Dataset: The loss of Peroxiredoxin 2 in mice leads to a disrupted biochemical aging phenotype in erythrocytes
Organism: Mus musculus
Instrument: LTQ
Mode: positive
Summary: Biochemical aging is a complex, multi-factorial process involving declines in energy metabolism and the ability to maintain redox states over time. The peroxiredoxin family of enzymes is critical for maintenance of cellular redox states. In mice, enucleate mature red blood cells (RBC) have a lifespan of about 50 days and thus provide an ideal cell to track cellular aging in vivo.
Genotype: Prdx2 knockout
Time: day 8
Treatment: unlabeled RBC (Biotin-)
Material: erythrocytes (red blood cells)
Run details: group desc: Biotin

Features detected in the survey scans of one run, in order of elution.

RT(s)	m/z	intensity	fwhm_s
122	422.1	7.8e3	2
123	242.1	3.2e4	2
123	409.1	7.9e3	4
123	461.1	7.7e3	2
124	445.1	2.6e4	2
125	225.1	2.1e4	2
125	293.2	1.2e4	2
125	296.0	9.2e3	14
125	385.1	8.1e3	3
126	121.1	5.2e4	20
126	202.0	2.4e4	21
126	287.0	7.3e3	9
127	255.0	2.4e4	2
127	229.0	1.8e4	3
127	392.1	1.4e4	2
128	279.9	5.4e4	3
128	411.3	1.1e4	7
128	402.3	7.8e3	2
131	201.0	1.9e4	42
131	129.1	4.7e4	3
131	146.1	3.1e4	2
131	259.3	1.1e4	3
131	300.2	3.3e4	2
131	300.9	1.5e4	2
132	329.8	2.1e4	13
132	278.4	1.7e4	11
133	312.2	1.2e4	3
133	355.2	7.9e3	5
133	232.1	5.5e4	2
133	603.8	2.9e4	2
133	269.2	1.2e4	4
133	607.0	1.2e4	2
133	354.7	1.2e4	2
133	356.1	9.2e3	2
133	389.4	8.6e3	2
133	805.9	8.4e3	4
133	487.7	1.5e4	2
133	440.9	1.4e4	3
133	315.3	1.3e4	2
133	340.7	1.3e4	5
133	309.0	1.1e4	3
133	318.0	1.1e4	2
134	323.3	1.2e4	34
134	294.2	1.1e4	2
134	518.9	7.5e3	2
134	208.2	5.1e4	3
136	255.2	1.4e4	4
136	239.1	1.4e4	3
136	261.2	1.1e4	3
136	275.1	4.3e4	2
136	253.1	9.4e3	4
137	164.0	5.6e4	14
137	284.1	2.4e4	2
137	289.1	1.3e4	2
137	121.1	4.4e4	22
137	176.0	2.4e4	24
138	245.1	1.9e4	6
138	252.0	7.6e3	22
138	283.1	1.2e4	7
138	278.1	1.1e4	3
138	403.6	7.6e3	3
139	148.2	2.9e4	23
139	133.1	2.0e4	23
139	411.8	1.1e4	15
139	122.2	9.6e3	23
139	300.2	4.6e4	2
139	411.2	1.3e4	8
139	599.4	9.1e3	3
140	246.1	3.3e4	2
140	165.0	3.1e4	23
140	445.1	2.0e4	3
143	279.0	5.7e4	31
143	194.1	2.4e4	23
143	262.0	9.3e3	3
144	178.1	2.4e4	66
144	139.1	1.8e4	25
144	328.2	8.4e3	3
144	394.5	3.1e4	6
145	386.0	2.5e4	3
145	533.1	1.1e4	2
145	273.1	9.3e3	11
145	322.2	7.8e3	4
145	265.1	7.4e3	6
146	397.1	9.1e3	10
147	441.8	1.5e4	4
147	193.1	1.5e4	21
147	325.3	1.2e4	43
147	354.2	1.0e4	26
147	329.8	2.6e4	18
147	442.1	1.2e4	5
147	410.2	7.6e3	5
147	468.0	6.3e4	2
147	272.1	1.5e4	5
148	416.2	1.7e4	3
149	264.1	8.6e3	27
149	300.1	6.9e4	2
149	261.1	1.8e4	2
149	305.2	1.0e4	4
149	242.1	9.6e3	20
150	188.0	4.5e4	3
